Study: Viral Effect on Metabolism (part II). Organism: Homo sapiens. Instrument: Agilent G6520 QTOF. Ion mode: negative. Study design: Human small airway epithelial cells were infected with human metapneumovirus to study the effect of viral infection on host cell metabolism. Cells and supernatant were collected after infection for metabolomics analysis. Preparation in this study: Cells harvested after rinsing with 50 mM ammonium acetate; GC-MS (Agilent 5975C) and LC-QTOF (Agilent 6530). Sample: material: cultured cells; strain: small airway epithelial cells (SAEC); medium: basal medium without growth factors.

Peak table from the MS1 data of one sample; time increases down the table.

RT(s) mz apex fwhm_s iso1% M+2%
1002 280.986 2.1e3 123 - -
1003 120.036 2.6e3 26 - -
1005 186.990 2.3e3 16 - -
1005 291.099 1.8e3 10 - -
1006 181.003 3.0e3 13 - -
1008 406.248 1.8e3 124 - -
1009 120.034 2.7e3 6 - -
1010 305.068 5.2e3 12 30 -
1010 649.099 4.2e3 12 30 31
1010 671.082 2.7e3 11 - -
1010 339.037 1.9e3 11 - -
1011 655.108 3.5e3 12 33 -
1011 317.059 3.2e3 11 - -
1011 237.093 1.6e3 30 - -
1013 199.171 1.9e3 154 - -
1014 315.218 1.7e3 15 - -
1014 294.998 1.6e3 22 - -
1015 215.037 1.8e3 83 - -
1016 499.280 1.8e3 15 - -
1016 511.286 1.8e3 17 - -
1020 304.172 2.0e3 58 - -
1021 384.033 2.4e3 11 - -
1022 294.181 1.8e3 110 - -
1022 418.249 1.7e3 20 - -
1025 365.232 2.6e3 13 - -
1026 303.218 2.1e3 158 - -
1026 272.887 1.8e3 6 - -
1026 325.023 1.7e3 22 - -
1027 476.334 4.7e3 333 - -
1027 192.905 2.6e3 111 - -
1027 291.102 1.9e3 46 - -
1029 116.930 3.9e3 12 - -
1029 499.277 2.1e3 7 - -
1029 198.962 1.8e3 15 - -
1030 477.330 1.9e3 40 - -
1030 220.889 1.7e3 108 - -
1031 195.035 1.9e3 22 - -
1032 220.067 2.0e3 143 - -
1032 215.038 1.8e3 30 - -
1033 249.024 4.1e3 26 - -
1033 445.289 2.0e3 59 - -
1033 608.384 1.9e3 121 - -
1033 460.308 1.8e3 48 - -
1034 261.129 1.9e3 97 - -
1035 435.286 4.7e3 245 - -
1035 375.182 2.5e3 54 - -
1035 225.079 2.0e3 29 - -
1035 114.927 1.7e3 178 - -
1035 229.048 1.7e3 14 - -
1036 261.072 1.9e3 13 - -
1036 514.297 1.9e3 41 - -
1037 273.240 2.3e3 21 - -
1038 269.045 2.6e3 37 - -
1038 423.276 2.3e3 76 - -
1039 287.227 2.4e3 55 - -
1039 609.359 1.7e3 106 - -
1039 138.983 1.6e3 18 - -
1040 180.994 2.8e3 109 - -
1040 430.247 1.8e3 40 - -
1040 225.076 1.6e3 13 - -
1041 419.272 1.9e3 20 - -
1041 188.978 1.8e3 9 - -
1042 202.055 2.7e3 131 - -
1042 397.159 1.9e3 122 - -
1042 303.084 1.7e3 9 - -
1042 423.325 1.6e3 51 - -
1043 304.171 1.9e3 7 - -
1043 341.192 1.7e3 9 - -
1044 489.283 3.4e3 76 40 -
1044 230.994 2.1e3 21 - -
1044 583.349 1.9e3 68 - -
1044 347.040 1.7e3 10 - -
1045 463.293 3.0e3 93 - -
1045 330.989 2.0e3 72 - -
1045 254.960 1.7e3 85 - -
1047 621.358 2.0e3 156 - -
1047 292.894 1.7e3 55 - -
1048 286.059 2.6e3 10 - -
1048 418.251 2.1e3 75 - -
1048 417.270 2.0e3 54 - -
1049 304.079 4.7e3 10 - -
1049 174.060 2.9e3 193 - -
1049 132.999 2.9e3 159 - -
1049 326.061 1.8e3 9 - -
1050 490.299 1.8e3 7 - -
1051 515.286 1.8e3 82 - -
1051 295.186 1.8e3 49 - -
1052 196.996 4.5e3 114 - -
1053 474.283 2.4e3 112 - -
1054 495.275 2.2e3 118 - -
1055 263.042 2.1e3 7 - -
1055 477.328 1.9e3 82 - -
1056 198.958 1.9e3 20 - -
1056 419.263 1.7e3 12 - -
1057 286.050 1.8e3 15 - -
1059 196.038 2.9e3 11 - -
1059 301.014 2.5e3 10 - -
1059 417.098 2.4e3 8 - -
1059 134.037 2.2e3 10 - -
1059 192.070 2.0e3 69 - -
1059 129.021 1.8e3 9 - -
1060 219.023 2.8e3 11 - -
1060 230.989 2.5e3 15 - -
1060 499.276 2.1e3 7 - -
1060 213.001 2.0e3 12 - -
1060 431.116 2.0e3 8 - -
1060 179.031 2.0e3 11 - -
1061 111.010 3.9e3 11 - -
1061 294.996 2.1e3 13 - -
1061 411.073 1.7e3 7 - -
1062 234.991 2.4e3 7 - -
1062 397.156 2.0e3 9 - -
1062 312.985 1.8e3 13 - -
1063 490.295 1.6e3 12 - -
1064 287.226 2.3e3 43 - -
1066 499.285 1.7e3 10 - -
1067 487.280 2.4e3 153 - -
1067 423.280 2.4e3 8 - -
1067 267.147 2.0e3 96 - -
1067 511.271 1.8e3 8 - -
1067 297.017 1.7e3 4 - -
1068 120.036 2.6e3 55 - -
1068 225.078 1.8e3 42 - -
1069 422.087 4.8e3 10 - -
1069 249.026 3.8e3 71 - -
1069 263.040 2.4e3 42 - -
1069 273.241 2.0e3 65 - -
1069 215.037 1.9e3 75 - -
1070 445.287 1.8e3 36 - -
1070 419.276 1.7e3 8 - -
1071 291.215 3.2e3 223 - -
1071 270.882 1.7e3 73 - -
1071 204.036 1.6e3 8 - -
1072 450.312 3.1e3 233 - -
1072 742.067 2.7e3 12 41 -
1072 364.238 2.3e3 240 - -
1072 495.274 1.9e3 45 - -
1073 514.298 1.8e3 67 - -
1073 198.962 1.7e3 5 - -
1074 365.229 2.8e3 76 34 -
1074 304.172 2.2e3 25 - -
1074 315.217 1.9e3 76 - -
1074 499.279 1.9e3 31 - -
1074 272.007 1.7e3 8 - -
1074 211.063 1.6e3 35 - -
1075 474.283 2.1e3 30 - -
1076 230.997 2.1e3 5 - -
1076 269.045 1.8e3 67 - -
1077 192.904 2.7e3 93 - -
1077 490.303 1.7e3 29 - -
1077 325.191 1.6e3 7 - -
1077 299.221 1.6e3 14 - -
1078 330.990 1.8e3 15 - -
1079 402.995 4.3e3 12 - -
1079 638.964 2.1e3 10 - -
1079 625.396 1.8e3 167 - -
1079 291.102 1.7e3 28 - -
1080 616.980 2.8e3 12 - -
1080 622.990 2.2e3 11 - -
1080 511.283 1.9e3 15 - -
1081 300.002 2.4e3 11 - -
1081 286.103 1.9e3 40 - -
1084 624.408 1.9e3 25 - -
1085 184.988 4.9e3 10 - -
1085 460.310 1.7e3 27 - -
1086 206.968 2.2e3 10 - -
1087 517.283 1.6e3 58 - -
1088 129.020 2.9e3 10 - -
1088 271.081 2.4e3 42 - -
1089 186.982 2.7e3 29 - -
1089 419.270 1.8e3 69 - -
1090 417.269 2.0e3 47 - -
1091 485.261 1.8e3 75 - -
1092 210.916 3.9e3 170 - -
1092 221.030 2.8e3 82 - -
1092 267.147 2.2e3 36 - -
1092 188.976 1.7e3 5 - -
1094 304.172 2.4e3 50 - -
1095 381.185 3.2e3 173 - -
1095 287.222 2.8e3 10 - -
1095 391.250 2.6e3 125 - -
1095 195.036 2.0e3 49 - -
1096 375.181 2.3e3 50 - -
1096 460.305 1.8e3 50 - -
1097 198.958 2.1e3 12 - -
1097 511.289 1.8e3 10 - -
1097 423.991 1.7e3 10 - -
1098 98.953 2.7e3 240 - -
1098 286.048 1.8e3 62 - -
1099 134.974 2.9e3 178 - -
1100 186.979 3.0e3 45 - -
1100 474.281 2.2e3 46 - -
1100 430.247 1.7e3 58 - -
1102 263.039 2.4e3 58 - -
1103 196.996 4.0e3 5 - -
1103 463.290 2.7e3 53 - -
1103 315.219 1.7e3 11 - -
1104 225.077 1.9e3 25 - -
1104 341.194 1.8e3 70 - -
1105 230.992 2.1e3 29 - -
